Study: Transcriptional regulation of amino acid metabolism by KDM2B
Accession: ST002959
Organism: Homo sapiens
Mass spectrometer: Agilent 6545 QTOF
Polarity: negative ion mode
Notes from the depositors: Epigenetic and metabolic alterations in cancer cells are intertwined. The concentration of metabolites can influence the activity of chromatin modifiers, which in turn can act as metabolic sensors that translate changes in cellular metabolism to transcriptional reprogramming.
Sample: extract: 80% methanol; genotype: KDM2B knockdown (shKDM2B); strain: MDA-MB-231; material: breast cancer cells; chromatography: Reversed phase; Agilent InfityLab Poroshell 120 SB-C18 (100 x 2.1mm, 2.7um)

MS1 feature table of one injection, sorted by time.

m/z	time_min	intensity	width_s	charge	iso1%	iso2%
372.1340	12.89	7.1e4	5	-	-	-
264.1579	12.89	4.6e4	4	-	-	-
452.0417	12.89	4.2e4	39	-	-	-
390.1073	12.89	3.8e4	4	-	-	-
434.0148	12.89	3.7e4	77	-	-	-
199.8042	12.90	7.7e4	8	-	-	-
549.0010	12.91	4.6e4	42	-	-	-
348.0599	12.92	4.1e4	120	-	-	-
268.9853	12.92	3.9e4	6	-	-	-
593.0271	12.92	3.7e4	55	-	-	-
347.1972	12.93	1.2e5	4	-	-	-
573.0187	12.93	4.3e4	8	-	-	-
871.4959	12.95	3.2e5	5	1	53	39
180.8987	12.95	2.5e5	43	-	-	-
397.0109	12.95	1.2e5	38	1	17	-
251.0537	12.95	8.1e4	10	-	-	-
318.0677	12.95	8.0e4	94	-	-	-
283.1915	12.95	5.0e4	12	-	-	-
120.0442	12.95	4.9e4	5	-	-	-
517.0117	12.97	6.6e4	5	-	-	-
228.9898	12.97	4.6e4	166	-	-	-
193.0992	12.98	1.9e5	7	-	-	-
160.9755	12.98	5.5e4	8	-	-	-
399.0258	12.99	1.3e5	10	-	-	-
182.8957	12.99	9.7e4	32	-	-	-
252.9895	12.99	6.2e4	9	-	-	-
525.0565	12.99	5.8e4	3	-	-	-
309.1711	12.99	5.2e4	5	-	-	-
126.8797	12.99	5.2e4	28	-	-	-
187.0424	12.99	4.2e4	22	-	-	-
459.0275	13.00	7.9e4	6	-	-	-
302.9871	13.00	7.7e4	8	-	-	-
223.8484	13.00	3.6e4	26	-	-	-
287.1863	13.01	5.0e4	5	-	-	-
357.1750	13.01	4.3e4	6	-	-	-
545.0265	13.02	9.8e4	102	-	-	-
381.0171	13.02	8.9e4	15	-	-	-
335.0134	13.02	8.8e4	6	-	-	-
559.0404	13.02	8.5e4	83	-	-	-
517.0312	13.02	7.1e4	4	-	-	-
102.9474	13.03	1.4e5	24	-	-	-
301.1661	13.03	1.2e5	4	1	17	-
250.9943	13.03	1.1e5	5	-	-	-
170.8697	13.03	6.4e4	34	-	-	-
172.8668	13.03	4.6e4	30	-	-	-
531.2454	13.03	4.1e4	5	-	-	-
136.9085	13.04	1.2e5	38	-	-	-
413.0049	13.04	9.8e4	127	-	-	-
299.1869	13.04	8.2e4	12	-	-	-
573.0572	13.04	5.4e4	27	-	-	-
259.1915	13.04	3.9e4	6	-	-	-
273.1710	13.06	1.9e5	5	1	18	-
363.0078	13.06	9.5e4	163	-	-	-
304.2133	13.06	5.8e4	6	1	30	-
549.0013	13.06	4.8e4	4	-	-	-
272.1866	13.06	4.2e4	5	-	-	-
191.9317	13.07	6.0e4	28	-	-	-
623.0166	13.08	3.9e4	4	-	-	-
223.1338	13.09	9.2e4	5	-	-	-
431.0325	13.10	1.2e5	11	-	-	-
344.9973	13.10	9.3e4	73	-	-	-
431.2294	13.11	2.9e5	4	-	-	-
338.9886	13.11	1.2e5	19	1	11	-
368.9983	13.11	1.1e5	71	-	-	-
533.0069	13.11	9.8e4	7	-	-	-
541.0507	13.11	6.2e4	31	1	31	-
524.2447	13.11	5.8e4	4	-	-	-
313.1481	13.11	5.3e4	8	1	28	-
145.9405	13.11	4.0e4	21	-	-	-
399.0083	13.12	1.0e5	9	-	-	-
367.0016	13.12	8.6e4	6	-	-	-
525.0195	13.14	7.1e4	17	-	-	-
245.0016	13.14	6.9e4	5	-	-	-
469.0289	13.16	2.6e5	108	-	-	-
370.9946	13.16	1.4e5	75	-	-	-
302.9871	13.16	7.4e4	5	-	-	-
581.0053	13.16	5.9e4	25	-	-	-
224.9945	13.16	5.0e4	5	-	-	-
487.0200	13.17	3.2e5	105	-	-	-
473.0043	13.17	2.6e5	111	-	-	-
451.0387	13.17	2.1e5	122	-	-	-
531.0103	13.17	1.0e5	70	1	16	-
577.0312	13.17	9.0e4	97	-	-	-
189.9307	13.17	7.3e4	27	-	-	-
573.0189	13.17	6.2e4	16	-	-	-
158.8456	13.17	5.3e4	11	-	-	-
269.0029	13.17	5.0e4	21	-	-	-
437.2399	13.18	1.7e5	4	1	25	-
192.9283	13.18	1.3e5	46	-	-	-
188.9323	13.18	1.2e5	35	-	-	-
485.0254	13.18	1.0e5	60	-	-	-
472.2234	13.18	7.7e4	3	-	-	-
488.2378	13.18	6.6e4	4	-	-	-
587.0364	13.18	4.9e4	24	-	-	-
166.8321	13.18	4.2e4	10	-	-	-
440.9987	13.19	2.5e5	100	-	-	-
483.0080	13.19	1.9e5	133	-	-	-
511.0399	13.19	1.2e5	71	1	16	-
471.0080	13.19	1.2e5	116	1	16	-
495.0096	13.19	9.7e4	7	-	-	-
